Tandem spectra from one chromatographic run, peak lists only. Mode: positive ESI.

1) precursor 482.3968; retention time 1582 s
465.3757; I=100
283.1768; I=64
297.1528; I=33
466.3810; I=26
463.3582; I=15
385.3110; I=15
480.2755; I=14
427.3437; I=12
315.2807; I=11
403.3239; I=11
284.1701; I=10
421.3329; I=9
375.3149; I=9
423.3058; I=8
468.4124; I=8
438.3847; I=7
376.3309; I=7
279.1413; I=7
431.3042; I=7
480.5265; I=7
103.0392; I=7
269.1795; I=6
285.1913; I=6
377.3396; I=6
440.2658; I=6
131.0597; I=6
464.3701; I=6
277.1522; I=6
445.3326; I=6
111.1129; I=6
263.1179; I=6
318.1871; I=6
123.0791; I=5
93.0719; I=5
111.0609; I=5
329.1985; I=5

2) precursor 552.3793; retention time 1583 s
105.0682; I=100
401.2885; I=30
383.2781; I=24
329.1894; I=17
106.0740; I=16
384.2580; I=14
339.2867; I=14
477.2727; I=13
371.2210; I=11
103.0497; I=9
353.2136; I=9
419.3158; I=7
109.0983; I=6
415.2628; I=6
503.2925; I=6
330.2045; I=5
373.2147; I=5
110.1014; I=5
441.2692; I=5
549.3507; I=5
550.5643; I=5
288.1608; I=5
328.1743; I=5
505.2807; I=5
402.2904; I=5
517.2779; I=4
550.3480; I=4
343.2618; I=4
511.3204; I=4
405.2338; I=4
121.0678; I=4
478.2792; I=4
97.0364; I=4
107.0948; I=4
109.0482; I=3
313.1820; I=3

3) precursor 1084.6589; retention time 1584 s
1084.6522; I=100
105.0688; I=42
329.1907; I=26
330.1948; I=7
133.0866; I=6
106.0706; I=6
373.2086; I=5
103.0508; I=4
327.1791; I=3
131.0756; I=3
253.1626; I=3
477.2684; I=2
523.2639; I=2
251.1322; I=2
1067.6138; I=2
1068.6382; I=2
353.1970; I=2
433.2355; I=2
374.2180; I=1
355.2013; I=1
117.0937; I=1
313.1810; I=1
332.1736; I=1
985.6523; I=1
371.2044; I=1
325.1464; I=1
1069.6172; I=1
119.0974; I=1
531.2400; I=1
809.4079; I=1
254.1579; I=1
357.2288; I=1
653.3078; I=1
331.1879; I=1
427.1217; I=1

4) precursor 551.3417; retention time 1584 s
105.0688; I=100
329.1881; I=10
106.0736; I=9
373.2128; I=7
401.2852; I=6
383.2872; I=6
353.2154; I=4
103.0481; I=3
327.1731; I=3
330.1921; I=3
313.1972; I=3
549.3379; I=3
133.0827; I=3
109.0978; I=3
352.1956; I=2
517.2814; I=2
478.2823; I=2
477.2957; I=2
269.1546; I=2

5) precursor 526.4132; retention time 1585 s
341.1796; I=100
509.4030; I=95
327.2010; I=62
361.2522; I=41
353.3008; I=40
510.4077; I=27
103.0358; I=20
342.1891; I=17
354.3076; I=14
295.1840; I=14
328.2015; I=10
95.0810; I=10
524.4193; I=9
283.1730; I=8
133.0836; I=7
343.2145; I=6
313.1934; I=6
511.4435; I=6
362.2508; I=6
524.2916; I=6
465.3727; I=5
523.5944; I=5
315.2932; I=5
315.1453; I=5
316.1533; I=5
113.0625; I=5
363.2460; I=5
336.1850; I=4
105.0650; I=4
284.1781; I=4
285.2657; I=4
111.0774; I=4
89.0515; I=4
279.1333; I=4
507.3004; I=4
110.1001; I=3

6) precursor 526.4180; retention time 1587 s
509.4017; I=100
341.1819; I=91
327.2016; I=58
361.2489; I=39
353.3010; I=35
510.4038; I=33
526.4196; I=24
103.0399; I=23
315.2891; I=11
362.2507; I=11
328.2044; I=11
323.1678; I=11
507.3838; I=11
342.1890; I=9
313.1807; I=9
524.2866; I=9
343.2245; I=8
283.1754; I=7
309.1861; I=7
105.0676; I=6
133.0984; I=6
511.4073; I=5
279.1274; I=5
99.0369; I=5
524.4245; I=4
354.3145; I=4
351.1897; I=4
109.0712; I=4
377.3234; I=3
301.1196; I=3
311.1416; I=3
339.2829; I=3
340.2002; I=3
466.3734; I=3
142.0768; I=3
295.1753; I=3

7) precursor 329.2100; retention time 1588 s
269.1913; I=100
327.2349; I=46
109.0916; I=45
131.0707; I=38
103.0479; I=29
199.1440; I=28
107.9651; I=24
213.0747; I=23
118.0735; I=21
300.2939; I=21
311.2988; I=21
313.2988; I=20
311.2097; I=20
128.1460; I=17
310.3125; I=16
327.1241; I=16
117.0719; I=16
327.3857; I=16
291.2385; I=14
134.1011; I=13
270.0645; I=12
300.9659; I=12
110.0565; I=10
270.9879; I=10
326.8158; I=10
105.0694; I=9
270.2012; I=8
165.9147; I=7
269.0077; I=7
279.2455; I=7
216.1684; I=7

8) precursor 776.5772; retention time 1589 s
776.5717; I=100
759.5358; I=20
760.5486; I=12
606.5541; I=6
605.5477; I=5
301.2696; I=5
763.5066; I=4
679.4921; I=4
678.4709; I=3
377.2738; I=2
761.5110; I=2
353.2259; I=2
677.5194; I=2
485.3056; I=2
455.2094; I=2
495.3798; I=2
109.0982; I=2
489.3380; I=2
107.0442; I=2
407.1917; I=2
454.0707; I=1
653.3926; I=1
415.1468; I=1
527.4022; I=1
591.3499; I=1
105.0676; I=1
324.2063; I=1
341.3018; I=1
634.4933; I=1
327.1900; I=1
379.0826; I=1
396.1607; I=1
512.5034; I=1
451.3412; I=1
169.1870; I=1
387.1404; I=1

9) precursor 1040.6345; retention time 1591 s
1040.6288; I=100
105.0694; I=40
329.1899; I=20
1023.6107; I=4
373.2148; I=4
327.1729; I=4
1024.5995; I=3
330.1906; I=3
106.0753; I=3
133.0923; I=3
103.0535; I=2
131.0840; I=2
1025.6156; I=2
328.1819; I=1
251.1485; I=1
374.2171; I=1
313.1772; I=1
111.1095; I=1
121.0609; I=1
355.2216; I=1
269.1507; I=1

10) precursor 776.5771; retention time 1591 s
776.5751; I=100
759.5367; I=19
760.5538; I=8
605.5511; I=7
679.4786; I=4
659.4839; I=4
301.2678; I=4
761.5595; I=3
678.4731; I=3
270.0293; I=3
606.5472; I=3
371.2842; I=3
763.5053; I=2
725.4797; I=2
437.3040; I=2
321.2384; I=2
109.1136; I=2
311.2537; I=2
121.1001; I=2
650.4208; I=2
383.2536; I=2
285.1970; I=2
749.3133; I=2
302.2671; I=2
523.4598; I=2
359.2829; I=2
138.1279; I=2
361.2601; I=2
477.3966; I=2
759.3698; I=2
431.2221; I=2
534.2750; I=2
605.7109; I=2
604.5397; I=2
759.0283; I=2
267.2397; I=2

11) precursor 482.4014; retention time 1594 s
465.3776; I=100
283.1758; I=78
466.3834; I=29
297.1591; I=11
467.3881; I=9
284.1768; I=8
463.3535; I=7
315.2932; I=7
480.3107; I=7
133.0899; I=5
343.2474; I=4
279.1508; I=3
392.2426; I=3
272.2580; I=3
464.3729; I=3
285.1678; I=3
421.3255; I=3
111.1176; I=3
362.2532; I=3
361.2404; I=2
325.2003; I=2
403.3115; I=2
343.1230; I=2
130.1646; I=2
368.3163; I=2
290.0979; I=2

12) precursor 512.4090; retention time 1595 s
437.3076; I=100
327.2051; I=72
393.3139; I=29
438.3075; I=23
510.5494; I=15
419.2951; I=13
328.2106; I=12
391.2939; I=11
495.3917; I=7
394.3205; I=7
420.3036; I=7
392.2977; I=6
121.0990; I=6
339.2896; I=6
510.3027; I=6
303.2327; I=6
496.3871; I=5
319.1810; I=5
117.0858; I=5
317.2136; I=5
267.1808; I=5
459.3170; I=5
107.0836; I=5
109.1148; I=5
131.0857; I=5
497.4000; I=5
409.3123; I=5
453.3872; I=5
335.2211; I=4
375.2921; I=4
478.3052; I=4
291.2111; I=4
308.1292; I=4
452.4149; I=4
105.0717; I=4
438.1833; I=3

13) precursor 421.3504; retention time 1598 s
419.2758; I=100
367.3118; I=18
403.3033; I=17
295.2197; I=17
133.1048; I=15
366.2981; I=15
111.1094; I=14
329.1047; I=13
303.0949; I=12
387.2744; I=11
99.0286; I=11
309.2077; I=11
269.1662; I=10
296.2240; I=10
419.1509; I=10
95.0423; I=10
314.2796; I=10
296.3283; I=9
399.3337; I=9
405.2539; I=9
273.1977; I=9
302.0773; I=9
337.2172; I=9
307.1626; I=8
271.0663; I=8
297.2253; I=8
349.3075; I=8
383.1816; I=8
105.0654; I=8
277.2177; I=8
306.2086; I=8
321.1264; I=8
391.1658; I=8
291.1881; I=7
333.2144; I=7
383.3081; I=7

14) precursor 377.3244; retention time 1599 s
375.2498; I=100
109.0947; I=12
310.0526; I=9
330.0662; I=9
133.0976; I=8
293.1935; I=8
276.2258; I=8
362.3372; I=7
118.0639; I=7
136.0815; I=7
316.1907; I=7
318.2382; I=6
343.3029; I=6
324.3004; I=6
329.9006; I=6
375.7234; I=6
333.1880; I=6
101.0777; I=6
291.1449; I=6
104.9957; I=6
314.1706; I=6
107.0983; I=5
256.2343; I=5
294.2181; I=5
356.0738; I=5
353.2254; I=5
360.0033; I=5
363.2999; I=5
308.1900; I=5
334.2646; I=5
264.7178; I=5
361.2985; I=5
338.1787; I=4
303.2602; I=4
312.2908; I=4
289.1112; I=4

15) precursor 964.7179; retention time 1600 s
964.7213; I=100
423.3163; I=52
951.6254; I=36
118.0895; I=27
583.5156; I=25
444.2694; I=24
644.4500; I=23
948.6614; I=23
830.5665; I=23
303.0428; I=22
368.2781; I=22
713.8066; I=22
639.4661; I=21
685.3283; I=21
102.9962; I=21
306.1547; I=21
359.1158; I=21
526.2250; I=21
769.3207; I=21
117.0857; I=20
457.2719; I=20
755.4317; I=20
908.5729; I=20
949.6315; I=20
105.0734; I=20
361.1368; I=20
542.1853; I=20
757.5756; I=19
849.9646; I=19
294.0661; I=19
422.4148; I=19
433.2506; I=19
535.3457; I=19
566.3090; I=19
610.2954; I=19
931.5256; I=19

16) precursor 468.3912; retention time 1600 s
283.1736; I=100
452.4338; I=16
284.1767; I=14
466.4204; I=9
451.3510; I=9
133.0858; I=8
466.3180; I=8
371.2947; I=8
417.3108; I=7
418.3050; I=7
433.3851; I=7
389.3038; I=6
390.2979; I=6
426.2635; I=5
450.4528; I=5
453.4200; I=5
305.2158; I=5
459.3403; I=4
147.1033; I=4
313.1850; I=4
275.2793; I=4
291.2260; I=4
398.1667; I=4
141.1106; I=4
353.0702; I=4
266.1508; I=4
315.3479; I=4
429.3074; I=4
327.2006; I=3
328.2590; I=3
369.0454; I=3
448.2343; I=3
178.1198; I=3
272.1179; I=3
102.0412; I=3
299.2463; I=3

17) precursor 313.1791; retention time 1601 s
313.1820; I=100
183.9588; I=31
284.0904; I=10
107.9777; I=8
113.0600; I=8
117.0665; I=8
287.1382; I=8
97.1070; I=7
110.0552; I=7
277.1414; I=7
272.0782; I=7
105.0715; I=6
136.0584; I=6
260.0233; I=6
135.1189; I=6
311.2659; I=6
268.1962; I=6
271.1732; I=5
109.0500; I=4
297.1896; I=4
311.1349; I=3
298.1671; I=3
279.6984; I=1

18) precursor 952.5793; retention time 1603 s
105.0678; I=100
329.1865; I=20
106.0742; I=20
952.5671; I=15
133.0812; I=15
937.5665; I=14
936.5594; I=13
938.5870; I=11
327.1693; I=9
331.1875; I=9
330.1980; I=8
251.1341; I=7
833.4893; I=6
353.2117; I=6
374.2079; I=6
252.1457; I=6
832.4832; I=6
356.2134; I=5
372.2071; I=5
397.2344; I=5
373.2329; I=5
403.2233; I=4
315.1945; I=4
114.0775; I=4
148.0817; I=4
296.1662; I=4
530.2881; I=4
107.0667; I=4
318.0360; I=4
477.2746; I=4
728.4254; I=4
122.0659; I=4
131.0466; I=4
311.1646; I=4
498.0947; I=4
479.2740; I=4

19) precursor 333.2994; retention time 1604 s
117.0687; I=100
91.0573; I=38
331.2227; I=32
320.0314; I=24
317.2744; I=22
128.0645; I=21
118.0912; I=20
273.0947; I=20
315.1713; I=19
303.0456; I=17
312.0315; I=15
299.2919; I=14
313.0539; I=11
328.8346; I=11
100.0724; I=5
302.0990; I=4
278.2003; I=3
330.8355; I=3

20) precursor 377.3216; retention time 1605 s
375.2523; I=100
341.2590; I=24
291.1418; I=23
119.0832; I=22
336.2291; I=22
345.1924; I=22
123.0792; I=20
269.0588; I=20
375.0379; I=20
265.8936; I=19
259.1312; I=18
331.1052; I=18
357.1824; I=18
272.0020; I=17
125.0278; I=17
300.2149; I=17
360.1555; I=16
342.2172; I=16
361.2572; I=15
330.0988; I=14
347.2492; I=14
358.2678; I=13
337.0332; I=13
341.0862; I=13
303.0873; I=12
318.3361; I=11
107.0407; I=10
266.0343; I=9
318.9721; I=9
324.3202; I=9
374.2336; I=9
319.1622; I=8
100.9705; I=8
321.9230; I=7
314.8474; I=6
325.1142; I=6

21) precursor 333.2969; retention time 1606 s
117.0668; I=100
105.0695; I=82
103.0388; I=79
91.0435; I=76
101.0068; I=65
316.0052; I=56
317.2582; I=56
92.0478; I=55
130.0380; I=55
95.0744; I=42
331.2316; I=39
136.9755; I=37
118.9219; I=10

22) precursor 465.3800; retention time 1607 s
283.1731; I=100
463.3176; I=33
428.2934; I=7
414.3578; I=7
121.0952; I=7
412.3150; I=6
193.1118; I=6
177.1117; I=6
353.3246; I=6
356.8209; I=6
108.9621; I=6
105.0648; I=5
393.2505; I=5
147.1145; I=5
306.1504; I=5
312.2367; I=5
329.1997; I=5
314.2024; I=5
362.1292; I=5
408.3575; I=5
425.1971; I=5
413.3476; I=5
258.2407; I=5
429.2676; I=5
303.2274; I=5
434.1774; I=5
111.0630; I=4
270.0337; I=4
271.0613; I=4
431.2918; I=4
296.1829; I=4
303.0687; I=4
405.3015; I=4
436.0184; I=4
364.2971; I=4
399.1166; I=4

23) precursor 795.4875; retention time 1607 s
795.4826; I=100
606.5497; I=80
607.5542; I=40
716.5518; I=28
605.5431; I=21
342.0908; I=8
608.5930; I=8
329.6610; I=7
466.2898; I=7
336.1663; I=7
353.2667; I=7
270.0587; I=6
522.8345; I=6
343.7682; I=6
420.4141; I=6
458.1421; I=6
339.2826; I=6
440.1266; I=6
481.3171; I=6
576.3740; I=5
423.3188; I=5
427.2120; I=5
381.2655; I=5
586.5923; I=5
716.7466; I=5
686.3321; I=5
327.1624; I=5
433.3889; I=5
131.0879; I=5
586.3434; I=5
634.3524; I=5
743.3895; I=5
264.0979; I=5
426.2110; I=5
432.2789; I=5
485.2473; I=5

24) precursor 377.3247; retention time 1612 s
343.2322; I=100
315.1963; I=58
113.1297; I=55
107.0833; I=41
254.1490; I=40
309.2173; I=40
340.3791; I=39
130.1481; I=35
267.1766; I=33
105.0675; I=31
133.0905; I=31
363.3131; I=31
329.9946; I=28
305.2827; I=27
348.9834; I=27
359.0745; I=27
375.3138; I=26
359.2504; I=25
341.1700; I=24
297.2455; I=22
323.3134; I=22
120.0389; I=21
316.3699; I=20
375.1073; I=19
350.8293; I=17
355.1845; I=17
298.2066; I=12
368.1856; I=11
345.3540; I=8

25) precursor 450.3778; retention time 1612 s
145.1210; I=100
309.2081; I=12
146.1209; I=10
433.3607; I=10
397.2814; I=9
415.3192; I=8
316.0656; I=8
395.3603; I=7
125.1294; I=7
285.2518; I=7
326.2695; I=7
325.0636; I=7
313.1652; I=6
417.3047; I=6
105.0699; I=6
289.0936; I=6
412.1692; I=6
413.2556; I=6
321.2051; I=6
99.0379; I=5
404.3225; I=5
406.2560; I=5
290.2385; I=5
433.2255; I=5
109.1162; I=5
121.1002; I=5
299.0965; I=5
307.1065; I=5
365.2309; I=5
276.1966; I=5
432.2512; I=5
115.0550; I=5
272.0822; I=5
326.1869; I=5
332.2554; I=5
277.2296; I=4

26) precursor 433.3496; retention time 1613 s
419.3485; I=100
431.3275; I=76
414.3546; I=71
365.2965; I=67
101.0209; I=62
415.3037; I=62
370.3072; I=60
104.0721; I=58
333.1511; I=58
381.3331; I=45
131.0844; I=44
343.2585; I=44
381.1574; I=44
96.0447; I=43
142.9435; I=43
418.2492; I=43
379.2802; I=41
357.2635; I=40
417.2744; I=40
123.0484; I=39
133.1007; I=38
293.2003; I=38
397.2718; I=38
100.0443; I=35
204.1438; I=35
313.1807; I=35
430.8481; I=35
270.1845; I=34
395.2856; I=34
398.1125; I=34
273.1340; I=33
289.1949; I=32
369.8210; I=32
335.2802; I=31
121.0904; I=29
399.3353; I=29

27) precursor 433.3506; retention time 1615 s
419.3412; I=100
414.3224; I=84
91.0532; I=78
431.2146; I=71
111.1383; I=67
327.2006; I=67
285.2432; I=66
133.0719; I=64
344.2759; I=64
399.1356; I=60
117.0476; I=57
296.2632; I=54
371.2350; I=54
383.2690; I=52
399.2802; I=52
125.1280; I=51
115.0245; I=49
328.2924; I=49
123.1183; I=48
258.2317; I=48
293.2044; I=48
361.2842; I=47
431.3229; I=46
312.2877; I=43
317.1606; I=43
284.1576; I=41
317.2516; I=41
379.3315; I=41
336.1754; I=40
417.2880; I=40
301.2031; I=39
420.3823; I=39
415.3412; I=36
264.1967; I=35
350.2634; I=33
363.8181; I=33

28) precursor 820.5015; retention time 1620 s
105.0681; I=100
820.4978; I=88
804.4677; I=54
700.4103; I=33
803.4692; I=20
699.4158; I=20
805.4929; I=16
329.1835; I=13
596.3489; I=12
106.0715; I=12
425.2173; I=10
595.3365; I=9
403.2293; I=9
477.2693; I=9
423.3034; I=8
330.1808; I=6
133.0849; I=6
701.4270; I=6
131.0779; I=6
328.1774; I=5
251.1428; I=5
373.2153; I=5
121.0598; I=5
703.4894; I=4
479.2984; I=4
327.1969; I=4
374.2306; I=3
361.2214; I=3
311.1577; I=3
269.1521; I=3
371.1994; I=3
806.5007; I=3
418.2509; I=3
723.4941; I=3
129.0159; I=3
397.2412; I=3

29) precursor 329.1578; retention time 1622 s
105.0643; I=100
327.2468; I=92
129.0098; I=64
293.2013; I=64
288.1248; I=62
295.0777; I=59
298.2047; I=58
269.1820; I=56
291.0807; I=52
315.1367; I=51
112.0071; I=45
291.1901; I=44
270.2223; I=41
307.0345; I=37
137.1053; I=36
327.3720; I=34
271.7542; I=30
326.8741; I=15
224.1686; I=7

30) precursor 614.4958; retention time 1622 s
597.4578; I=100
598.4586; I=41
415.2535; I=40
315.2870; I=15
416.2636; I=13
599.4617; I=9
371.2175; I=6
612.5206; I=5
327.2032; I=5
425.2059; I=5
509.4064; I=4
353.2281; I=4
309.1862; I=4
397.2390; I=3
372.2409; I=3
271.2540; I=3
595.5128; I=3
554.4431; I=3
283.1736; I=3
417.2539; I=3
133.0859; I=2
600.4608; I=2
553.4349; I=2

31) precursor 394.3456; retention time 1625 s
377.3270; I=100
378.3286; I=29
133.0867; I=10
107.0641; I=3
376.3093; I=2
151.1056; I=2
333.2903; I=2

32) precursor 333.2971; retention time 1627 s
299.2699; I=100
95.0880; I=44
105.0612; I=32
300.1456; I=27
292.0656; I=26
287.2591; I=25
93.1265; I=23
129.0788; I=23
300.2736; I=23
277.3031; I=22
290.9613; I=22
107.0695; I=21
109.1102; I=20
261.1768; I=20
101.0125; I=19
274.1084; I=17
331.1979; I=16
268.2260; I=14
151.0990; I=13
299.8194; I=11
299.0354; I=8
118.9074; I=4
290.0916; I=3

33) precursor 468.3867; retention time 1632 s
451.3601; I=100
283.1772; I=53
452.3625; I=20
301.2731; I=13
133.0885; I=9
453.3677; I=6
407.3410; I=6
284.1757; I=5
117.0919; I=4
408.3363; I=4
363.3119; I=3
134.0884; I=3
364.3078; I=2
466.2715; I=2
302.2869; I=2

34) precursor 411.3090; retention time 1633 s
409.2806; I=100
377.3542; I=67
277.1349; I=44
103.0417; I=41
323.2456; I=39
105.0641; I=35
108.0528; I=35
111.1276; I=34
272.0848; I=33
296.0560; I=33
394.1997; I=31
106.1051; I=30
297.2006; I=30
141.1209; I=28
298.2181; I=28
330.3168; I=28
98.9853; I=26
121.0821; I=26
164.0822; I=26
260.2383; I=24
270.0412; I=24
109.0957; I=23
337.0796; I=23
367.1030; I=23
104.0530; I=22
396.4179; I=22
359.3020; I=22
333.2561; I=21
363.2694; I=21
371.1713; I=21
283.0909; I=20
311.2516; I=19
380.1506; I=19
395.3676; I=19
370.7489; I=18
409.6741; I=17

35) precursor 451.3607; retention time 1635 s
283.1713; I=100
449.2573; I=79
133.0882; I=43
434.2412; I=38
393.0336; I=38
309.2227; I=34
433.3190; I=34
423.2792; I=33
89.0639; I=32
105.0804; I=32
357.1741; I=32
416.2644; I=31
422.0848; I=30
308.2750; I=29
322.0917; I=28
113.1357; I=28
415.3134; I=27
421.3146; I=26
371.2890; I=25
382.1269; I=25
93.0664; I=24
112.0866; I=24
394.2133; I=24
422.4045; I=24
339.2288; I=24
364.0906; I=24
329.1631; I=23
335.0750; I=23
343.2190; I=23
414.2819; I=23
369.2679; I=22
334.1681; I=22
397.2846; I=22
418.3162; I=22
417.3331; I=21
432.3067; I=21

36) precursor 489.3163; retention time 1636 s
489.3174; I=100
487.3601; I=46

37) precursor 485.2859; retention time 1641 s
283.1739; I=100
284.1776; I=47
133.0947; I=41
466.3866; I=40
465.3748; I=33
91.0509; I=17
467.3819; I=16
285.1782; I=9
105.0732; I=8
103.0492; I=7
127.0688; I=5
315.2906; I=4
421.3441; I=4
104.0588; I=3
195.1333; I=3
316.2993; I=3
483.3964; I=3
107.0770; I=3
482.4165; I=3
95.0817; I=3
134.0975; I=2
272.2547; I=2
482.5197; I=2
422.3547; I=2
271.2555; I=2

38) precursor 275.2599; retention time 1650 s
107.0769; I=100
209.3154; I=20
107.2083; I=10
106.7354; I=9

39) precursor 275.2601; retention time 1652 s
107.0696; I=100
273.1638; I=43
127.1401; I=21
116.9712; I=17
262.0786; I=7
131.1752; I=4

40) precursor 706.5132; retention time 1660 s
706.5082; I=100
689.4853; I=17
613.4193; I=15
291.2311; I=14
690.4921; I=11
614.4398; I=7
704.5355; I=5
703.5327; I=5
335.2512; I=4
317.2432; I=4
355.2836; I=4
565.5011; I=3
273.2175; I=3
292.2279; I=3
487.2799; I=2
297.2357; I=2
343.2057; I=2
423.3063; I=2
393.3025; I=2
307.1871; I=2
488.2794; I=2
133.0803; I=2
537.4808; I=2
671.4536; I=2
105.0818; I=2
653.4860; I=2
615.4267; I=2
556.4047; I=2
545.4280; I=2
691.4857; I=2
121.0579; I=2
553.3637; I=2
283.2639; I=2
327.1939; I=2
543.3503; I=2
336.2605; I=2

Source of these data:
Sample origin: Bacteria (unidentified marine isolate)
Mass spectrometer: micrOTOF-Q II
Preparation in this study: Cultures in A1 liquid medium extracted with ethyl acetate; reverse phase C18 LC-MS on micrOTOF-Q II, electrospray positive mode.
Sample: method: C18 reverse phase, ESI positive, micrOTOF-Q II; extract: ethyl acetate; medium: A1 liquid medium; material: bacterial culture extract; insecticidal activity class: C
Data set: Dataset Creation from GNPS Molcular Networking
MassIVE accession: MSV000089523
